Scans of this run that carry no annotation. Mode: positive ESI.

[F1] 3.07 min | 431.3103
112.0739 11
121.0620 12
145.1003 10
147.1185 12
161.0947 12
161.1330 38
162.1296 27
165.0896 15
187.1490 10
253.2009 9
255.2128 29
256.2121 9
271.2098 14
273.2217 93
274.2285 13
289.2139 10
383.2921 22
384.2956 13
396.3315 14
412.3158 11
414.3389 100
415.3382 22

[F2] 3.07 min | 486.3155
121.0637 6
147.1162 5
159.1167 3
161.0953 4
161.1321 19
165.0908 6
178.1242 3
179.1052 3
255.2104 21
273.2209 55
383.2945 32
401.3045 4
412.3216 36
430.3330 100
472.3413 15

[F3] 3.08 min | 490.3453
121.0639 6
147.1165 4
161.0961 6
161.1322 22
165.0911 6
178.1225 5
255.2113 22
256.2152 4
273.2218 58
274.2251 11
383.2952 30
384.2991 9
401.3055 4
412.3219 34
413.3239 10
430.3325 100
431.3361 28
432.3391 4
472.3431 16
473.3469 5

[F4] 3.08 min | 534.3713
121.0636 8
156.1017 5
161.0964 6
161.1335 7
165.0926 5
173.1327 5
178.1216 6
255.2119 7
281.2280 13
299.2373 39
300.2410 9
317.2485 26
318.2498 5
427.3220 29
428.3237 8
456.3479 29
457.3492 8
474.3585 100
475.3618 33
476.3643 5
516.3696 17
517.3727 7

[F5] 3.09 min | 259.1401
108.0789 14
143.0826 11
159.0889 11
160.0601 10
171.1072 11
173.1069 16
174.1197 23
187.0873 12
187.1204 24
188.1314 23
189.1089 19
201.0683 16
201.1099 15
203.1526 29
214.1226 17
215.0815 21
215.1223 16
216.1261 36
217.1333 12
229.0981 21
231.1492 100
232.1498 11

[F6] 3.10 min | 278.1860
91.0531 21
105.0686 44
115.0537 14
117.0689 47
129.0692 16
141.0688 8
155.0849 30
178.0775 28
179.0849 37
190.0773 7
191.0855 100
192.0905 26
193.1000 15
203.0855 36
204.0932 30
205.1008 54
206.1048 8
217.1013 11
218.1090 70
219.1122 15
233.1330 56
234.1365 11

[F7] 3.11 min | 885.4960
136.0712 14
156.0811 7
167.0875 8
173.0795 7
180.1027 23
181.1057 12
238.1141 7
295.1545 9
317.1338 7
343.1684 30
344.1707 10
351.1341 7
456.2595 11
468.2506 100
581.3353 10
591.3112 13
593.3406 93
594.3385 17
760.4278 65
761.4368 19
883.4290 8
883.5165 11

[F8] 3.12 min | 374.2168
206.0847 5
220.0985 13
221.0493 3
221.1084 29
235.1228 50
236.1266 19
249.1384 48
250.1479 100
251.1506 11

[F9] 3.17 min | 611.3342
150.0908 53
151.0912 3
166.0846 6
168.0729 5
168.1017 100
169.1034 8
180.1003 5
233.1647 8
275.1755 50
276.1821 4
293.1873 62
294.1870 13
295.1870 4
611.3333 4

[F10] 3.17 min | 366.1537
103.0532 6
119.0850 4
128.0549 4
130.0884 6
152.0563 6
182.0491 100
183.0525 15
184.0472 7
194.0492 38
195.0533 5
209.0737 4
212.1065 5
223.0911 4
247.1394 4
250.1131 35
251.1168 7
318.1400 4
339.2209 7
347.2000 4

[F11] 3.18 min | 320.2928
87.1020 5
91.0531 42
122.0653 6
123.0598 5
171.0870 8
196.1021 5
222.1385 5
228.2313 100
229.2317 20
274.9967 11
320.2953 44

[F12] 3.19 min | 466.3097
119.0862 17
157.0984 13
158.0806 39
159.1159 16
171.1175 14
185.1303 20
199.1494 36
201.1631 14
209.1321 47
211.1478 18
213.1648 45
225.1654 14
227.1438 49
227.1795 22
229.1586 16
241.1943 13
319.2433 43
320.2456 13
337.2526 100
338.2535 16
412.2864 73
413.2920 20

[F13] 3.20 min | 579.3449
136.1142 17
151.0379 19
163.0360 9
168.1020 22
180.1006 11
201.0533 8
255.1478 16
257.1693 9
259.1873 16
271.0981 35
289.1062 10
293.1858 12
329.1867 57
422.2413 100
423.2454 21
424.2507 9
455.2801 31
456.2797 9
547.3366 14
548.3316 9
577.3226 12
579.3532 18

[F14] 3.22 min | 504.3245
100.0400 6
109.0660 5
123.0815 5
147.1146 8
161.1325 39
170.0809 6
173.1306 4
179.0697 13
193.0888 6
196.1033 6
215.1790 12
255.2105 20
256.2151 7
273.2218 100
274.2219 20
383.2974 5
415.2876 5
426.3021 10
444.3166 37
445.3136 18
486.3132 6
487.3267 9

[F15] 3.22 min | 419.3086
130.0628 21
145.1020 19
157.1016 16
159.1146 23
169.1006 13
171.1170 14
183.1183 18
187.1470 14
197.1331 25
209.1315 20
225.1614 21
227.1804 17
239.1789 14
244.0965 100
251.1814 35
253.1949 15
289.1309 54
290.1276 13
295.1469 21
347.2756 17
365.2883 30
383.2961 20

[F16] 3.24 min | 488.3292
121.0659 7
161.0962 14
161.1318 33
165.0889 7
178.1212 6
213.1646 5
253.1978 5
255.2116 6
271.2061 67
272.2101 18
273.2212 15
381.2786 31
382.2816 9
383.2858 5
410.3049 43
411.3070 10
412.3174 6
428.3172 100
429.3181 29
430.3297 22
431.3429 5
470.3249 12

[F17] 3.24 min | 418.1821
130.0639 32
131.0678 6
243.0913 4
244.0955 100
245.0983 14
289.1305 48
290.1304 8

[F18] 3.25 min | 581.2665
109.0554 26
161.0927 31
180.0987 28
229.0612 30
239.1502 30
269.1316 32
283.1405 29
309.1544 29
329.1506 33
400.1962 29
422.2424 51
423.2482 26
426.2755 28
477.2677 26
508.2316 29
522.2579 37
539.2659 100
541.2967 34
547.3303 27
553.2778 37
579.2617 38
579.3387 28

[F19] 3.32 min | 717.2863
120.0799 52
137.0584 100
180.1037 100
189.1548 47
216.0885 45
225.1083 55
225.1359 49
257.1700 43
293.1978 48
321.1332 50
353.1490 44
354.1777 47
411.1429 65
415.1911 51
557.2120 44
579.2891 47
580.2656 90
581.2735 67
699.2869 48
715.3016 53
715.4388 46
715.4702 57

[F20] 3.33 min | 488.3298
121.0631 7
156.1013 4
161.0954 8
161.1321 24
165.0911 7
178.1216 5
179.1073 4
253.1960 5
271.2060 70
272.2096 14
273.2201 5
381.2787 34
382.2827 9
383.2914 3
410.3058 38
411.3082 11
412.3188 4
428.3160 100
429.3197 27
430.3290 10
470.3279 13
471.3298 4

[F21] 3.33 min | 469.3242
119.0838 48
121.1014 30
133.1005 65
145.1014 66
147.1161 37
157.1017 24
159.1174 63
161.1314 34
171.1159 25
173.1315 49
175.1462 39
185.1319 44
187.1474 100
189.1646 55
199.1472 93
201.1630 91
203.1423 46
213.1637 65
215.1789 23
219.1730 55
245.1556 21
405.3167 64

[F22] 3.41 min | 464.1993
133.0659 50
141.0510 9
144.0992 13
152.0801 13
153.0535 11
157.1013 8
165.0533 100
166.0553 11
171.0985 12
173.1335 9
177.0547 12
180.1012 11
187.1532 8
192.0301 8
219.1377 9
249.1543 8
253.1980 11
283.1634 9
285.1129 51
286.1177 16
303.1235 9
309.0706 11

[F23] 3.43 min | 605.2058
315.0493 12
406.0911 7
478.1117 4
479.1224 7
480.1301 100
481.1336 24
482.1374 5
605.2112 4

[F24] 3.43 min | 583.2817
155.0733 14
299.1347 12
300.1801 11
373.2117 12
378.1240 13
422.1461 11
475.9991 12
479.2774 11
520.2693 13
521.2921 58
522.3049 37
523.2705 100
524.2779 45
537.2866 15
539.2803 13
558.0194 44
559.0320 12
565.2735 97
566.2317 11
566.2812 74
567.2715 14
581.2798 24

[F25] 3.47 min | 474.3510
131.0848 6
145.0994 4
147.1154 6
149.0957 16
159.1173 3
161.1321 29
162.1332 5
163.1104 12
255.2109 28
256.2142 7
273.2214 100
274.2247 21
357.2793 3
385.3128 25
386.3139 6
396.3268 14
397.3205 6
414.3372 93
415.3405 30
456.3480 12
457.3506 4
474.3578 23

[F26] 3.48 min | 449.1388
133.0983 4
143.0827 4
145.1014 6
173.1351 4
179.1001 4
185.1312 5
197.1351 5
213.1631 5
237.1624 4
258.0295 12
271.2019 5
286.0263 100
287.0284 12
288.0252 19
289.2153 4
297.2208 4
299.2400 5
318.0508 14
319.0499 6
320.0486 9
364.0988 5
397.3099 4

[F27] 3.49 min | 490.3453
121.0638 6
147.1166 5
159.1161 4
161.0954 5
161.1319 8
164.1062 3
165.0906 6
178.1220 6
255.2107 34
256.2147 8
273.2212 49
274.2251 9
383.2946 30
384.2991 8
401.3051 3
412.3210 32
413.3234 9
430.3318 100
431.3350 28
432.3390 4
472.3428 14
473.3452 5

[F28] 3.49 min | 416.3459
107.0851 1
114.0899 2
124.1117 2
126.1267 2
133.1002 1
135.1151 1
145.1001 1
147.1165 3
159.1162 2
161.1319 21
162.1355 3
163.1104 1
173.1318 1
199.1471 1
215.1788 1
255.2108 14
256.2146 3
273.2213 20
274.2244 4
398.3417 18
399.3444 5
416.3521 100

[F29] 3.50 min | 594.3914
84.0787 14
93.0690 10
95.0839 10
105.0685 8
107.0829 14
109.0997 7
119.0846 6
121.1017 7
133.0990 5
135.1157 7
144.1007 27
145.1038 8
147.1170 6
149.1333 8
163.1493 5
180.1022 16
288.1437 7
304.1399 47
305.1363 5
306.1559 100
307.1578 18
470.2665 4

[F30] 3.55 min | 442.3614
99.0739 5
107.0854 6
119.0832 5
123.1163 9
130.0643 16
135.0779 9
146.1089 6
148.0722 22
165.0535 7
169.1062 5
183.1176 8
189.1304 6
202.0832 47
205.1184 6
213.1636 6
216.1110 5
269.1330 5
315.1661 45
316.1277 5
316.1768 15
319.1394 5
442.3655 100

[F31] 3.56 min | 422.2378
108.0793 4
130.0640 100
131.0677 11
150.0904 3
168.1018 34
169.1049 3
180.1016 29
286.0271 8
293.1858 6
295.1431 4

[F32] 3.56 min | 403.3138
98.0943 4
107.0844 3
121.0996 3
145.0989 6
159.1163 7
161.1327 4
173.1313 5
185.1311 3
199.1473 5
213.1619 6
239.1798 6
241.1929 4
253.1933 6
254.1991 3
255.2069 3
385.3110 9
400.3570 79
401.2923 3
401.3604 100

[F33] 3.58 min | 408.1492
206.0842 6
207.0894 4
235.0861 4
263.0817 100
264.0854 13
281.0920 21
282.0952 4
291.0765 4
309.0883 16
310.0944 3

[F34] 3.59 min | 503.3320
255.1865 100
256.1911 40
257.1953 5
378.2518 5
379.2615 11
380.2691 12
503.3375 8

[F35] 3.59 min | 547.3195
255.1493 35
256.1524 6
422.2438 100
423.2475 27
424.2513 4

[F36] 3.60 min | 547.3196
255.1498 41
256.1528 8
362.2226 4
422.2438 100
423.2469 28
424.2509 4

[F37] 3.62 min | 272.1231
103.0510 4
107.0867 5
115.0523 25
116.0550 5
117.0685 4
122.0949 3
135.0429 46
136.0446 4
137.0857 7
143.0474 33
144.0506 13
159.0448 8
161.0614 4
171.0438 22
172.0460 5
173.0597 9
201.0557 100
202.0588 8
218.0159 3
221.1082 3
256.2610 3
272.1239 3

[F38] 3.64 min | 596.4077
84.0788 20
95.0840 16
109.1019 9
121.0984 17
126.0923 7
135.1156 6
137.1321 27
144.1015 29
149.1333 13
163.1501 9
180.1017 38
246.1337 6
266.1129 6
288.1505 8
304.1375 45
305.1441 7
306.1547 100
307.1582 19
339.1676 6
345.1826 10
470.2594 12
596.4123 46

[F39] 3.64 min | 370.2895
86.0046 11
91.0536 13
116.0700 19
119.0854 22
131.0172 17
132.0096 100
133.0989 15
137.0375 11
146.0271 12
160.0437 12
161.1331 15
163.1422 11
189.1644 11
205.0757 12
206.1963 12
221.1345 22
234.2186 24
264.1790 81
310.1833 46
311.1844 14
324.1956 45
325.2001 12

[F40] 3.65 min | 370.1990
93.0671 11
105.0678 10
109.1004 11
116.0679 12
119.0873 24
126.0379 12
131.0163 13
132.0108 100
133.0152 10
133.1002 23
134.0059 13
146.0285 25
147.1180 12
189.1647 18
206.1870 13
215.0629 10
221.1341 22
234.2271 17
235.2167 12
264.1804 38
310.1808 46
324.1984 39

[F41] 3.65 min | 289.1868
199.0878 51
200.0916 12
200.1320 6
201.0982 8
213.1010 39
214.1100 25
215.1141 6
215.1552 7
227.1196 14
228.1248 56
229.1294 29
230.1408 7
231.1550 7
242.1448 8
243.1488 100
244.1520 16
257.1653 24
258.1723 61
259.1451 23
259.1751 16
260.1551 6
274.1647 7

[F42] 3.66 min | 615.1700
110.0710 9
126.0890 15
153.0512 9
156.0732 13
180.0778 17
180.1022 100
181.0826 9
199.0713 9
217.1226 8
227.0673 11
297.1206 10
299.1082 12
331.0951 11
337.2025 9
348.1376 11
380.1745 9
385.1760 8
458.1541 9
556.1718 31
583.2590 9
598.4267 15
600.2676 9

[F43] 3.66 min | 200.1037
106.0640 14
107.0716 15
108.0429 16
109.0508 100
110.0514 5
182.1026 3
185.0849 9
200.1070 23

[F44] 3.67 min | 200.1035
106.0632 14
107.0712 8
108.0446 15
109.0504 100
110.0562 6
128.0635 3
185.0834 11

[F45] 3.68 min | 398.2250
97.0264 6
98.9836 8
105.0683 6
109.0618 5
115.9584 18
133.9694 22
151.9797 10
155.0096 7
173.0946 5
183.1695 7
187.9550 5
197.1314 5
201.1851 6
226.2134 17
254.9250 5
257.2107 100
258.2114 16
282.0879 5
337.2032 5
339.2229 6
396.3279 11
398.2307 6

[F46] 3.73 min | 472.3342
107.0851 7
121.0995 6
123.0414 8
131.0848 10
145.1052 9
147.1165 7
149.0922 16
149.1308 6
150.1013 7
161.1311 35
163.1128 7
177.1636 8
179.0680 7
253.1957 7
271.2056 100
272.2104 14
383.2926 17
384.2975 11
394.3107 13
412.3227 63
413.3203 12
414.3326 6

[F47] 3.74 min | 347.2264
130.0645 14
136.0603 9
146.0594 8
149.0698 43
150.0752 9
158.0598 18
159.0661 18
161.0693 8
174.0515 8
175.0851 100
176.0902 10
189.1002 8
192.0658 31
203.0809 11
209.0907 8
218.0812 56
219.0794 9
221.0916 52
244.2052 17
270.1828 9
287.2115 38
330.2068 18

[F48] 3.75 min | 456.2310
119.0826 12
121.0993 6
133.0992 10
135.0818 6
147.0793 28
149.0963 29
159.0776 15
161.0958 17
165.0901 16
166.0948 6
173.0958 8
175.1096 15
187.1101 28
188.1173 6
201.1236 7
205.1201 9
215.1437 5
257.1871 7
285.1847 32
303.1948 100
304.1993 22
453.2758 5

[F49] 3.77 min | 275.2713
88.0702 6
102.0889 17
106.0848 57
107.0856 9
115.0531 7
117.0665 17
123.1011 6
137.0582 23
145.0658 31
145.0995 8
160.0760 7
162.0668 20
177.0917 18
189.0927 6
198.0733 6
202.0421 7
212.2377 17
218.0355 6
230.2469 34
256.2625 100
257.2697 24

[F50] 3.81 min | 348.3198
91.0520 94
92.0566 9
107.0837 4
119.0837 86
120.0855 6
146.0583 6
149.0642 7
160.0748 4
162.0860 4
165.0648 4
175.0829 11
186.0915 4
187.0747 5
201.0908 5
218.0802 5
221.0962 7
228.2325 14
256.2641 100
257.2662 24
274.2001 5
330.3347 5
346.2086 5

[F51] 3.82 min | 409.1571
97.0677 1
105.0707 2
107.0820 2
121.1010 1
138.0876 1
149.0987 1
151.0705 1
163.0641 1
177.0634 1
191.0284 1
254.1036 1
257.2227 1
259.0625 1
267.1418 1
271.2283 2
289.0983 2
290.1040 1
301.2168 1
355.2638 1
361.1574 1
407.2440 1
409.1625 100

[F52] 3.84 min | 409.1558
105.0690 1
113.0546 1
114.1266 1
120.0817 1
136.0692 1
136.1166 1
147.1168 2
161.0866 1
174.1365 1
175.1143 1
186.1296 1
199.1503 1
217.1613 1
255.2044 1
271.1270 1
283.1949 1
289.0725 1
289.1054 2
339.2148 1
362.3185 1
389.2179 1
409.1611 100

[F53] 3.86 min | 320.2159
93.0648 7
95.0450 6
105.0688 6
109.0961 6
121.0854 14
123.0440 7
136.1066 9
138.0937 8
180.1014 100
181.1041 9
203.1715 6
206.0455 13
210.1889 6
224.0616 52
242.0703 51
243.0766 8
244.0688 6

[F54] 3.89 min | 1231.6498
141.0564 6
155.0713 16
156.0688 5
173.0810 11
180.1023 5
205.1034 4
305.1846 6
327.1705 4
349.1462 5
367.1537 13
385.1358 5
456.2143 13
510.2269 47
511.2330 14
619.3458 5
633.3022 4
635.3099 100
636.3168 30
637.3207 13
644.2272 5
651.2919 4
1231.6680 41

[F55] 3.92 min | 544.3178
145.1009 21
159.1155 21
162.1125 100
171.1126 17
180.1022 17
185.1299 18
192.0651 22
199.1479 31
209.1325 26
213.1628 23
227.1435 35
227.1753 15
236.0910 57
241.1955 18
243.1709 14
255.1481 20
293.2286 16
319.2410 45
337.2520 67
338.2538 21
490.2935 77
491.2984 30

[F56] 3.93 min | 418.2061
95.0837 7
105.0681 6
107.0856 7
130.0637 100
131.0672 12
135.1130 6
145.0992 10
147.1158 15
149.1308 9
152.0678 8
161.1315 8
185.1329 8
187.1457 7
201.1604 7
229.1334 37
255.2126 9
271.1424 7
289.1529 69
290.1601 14
301.1550 29
302.1563 6
402.3463 6

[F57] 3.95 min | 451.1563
86.0586 49
141.0652 14
161.1315 20
176.0338 52
201.1649 16
208.0607 84
232.0517 17
243.0427 15
244.0489 15
260.0461 57
262.0415 17
270.0332 36
288.0425 100
289.0469 28
290.0430 25
316.0744 38
320.0702 17
334.0854 85
335.0838 22
336.0803 16
419.1360 53
421.1370 20

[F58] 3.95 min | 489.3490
121.0989 12
145.0993 18
147.1165 16
159.1160 12
161.1303 17
175.1458 20
177.1618 22
185.1321 12
187.1489 27
189.1633 52
191.1771 12
201.1642 69
202.1665 12
203.1791 16
205.1572 100
206.1622 17
207.1730 19
219.1747 40
407.3306 41
408.3344 16
425.3415 22
453.3358 10

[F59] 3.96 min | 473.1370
107.0862 29
119.0846 22
121.0991 24
145.0991 28
147.1151 39
159.1160 30
173.1317 30
177.1642 66
185.1324 32
187.1496 43
189.1645 35
191.1770 34
199.1482 31
201.1621 71
202.1661 28
203.1802 45
205.1581 100
206.1612 22
219.1369 23
219.1754 37
361.1347 32
407.3283 25

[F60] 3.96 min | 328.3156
91.0520 23
107.0834 36
123.0415 100
131.0468 33
137.0604 43
147.0441 19
157.0664 33
175.0415 49
175.0764 22
176.0405 35
183.0816 46
184.2054 21
185.0613 45
186.2236 54
188.1660 53
201.0867 35
203.1096 23
225.0498 19
227.1052 20
243.0670 27
245.1138 28
309.1398 20

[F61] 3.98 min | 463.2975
109.1003 34
135.1134 21
145.0990 26
161.1047 20
161.1294 32
189.1263 29
201.0816 26
254.1044 27
255.1161 31
255.2028 21
256.1267 57
268.1214 20
270.1395 100
271.1409 29
282.1383 61
296.1556 38
297.1633 23
313.2162 28
332.2551 56
333.2635 26
386.1873 46
427.2855 19

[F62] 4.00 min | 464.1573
145.1013 8
161.1091 9
201.0826 16
228.1041 10
242.1081 8
254.1076 16
255.1167 12
256.1250 24
257.1324 19
258.1382 11
268.1238 9
269.1276 7
270.1397 100
271.1455 17
282.1388 36
283.1417 10
296.1545 40
297.1638 30
298.1667 13
385.1753 9
386.1839 19
387.1892 8

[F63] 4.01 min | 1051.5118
115.0391 15
133.0518 7
141.0545 7
145.0490 35
155.0709 9
163.0609 49
223.0563 7
241.0775 8
259.0783 12
271.2074 21
289.2145 24
290.2161 7
295.1017 38
325.1151 25
326.1181 9
397.3163 7
415.3209 100
416.3206 31
417.3280 7
433.3324 98
434.3357 32
595.3739 7

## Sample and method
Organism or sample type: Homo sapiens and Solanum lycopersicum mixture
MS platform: maXis
Serum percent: 0
Extract: 70/30 methanol/water, SPE Oasis HLB
Material: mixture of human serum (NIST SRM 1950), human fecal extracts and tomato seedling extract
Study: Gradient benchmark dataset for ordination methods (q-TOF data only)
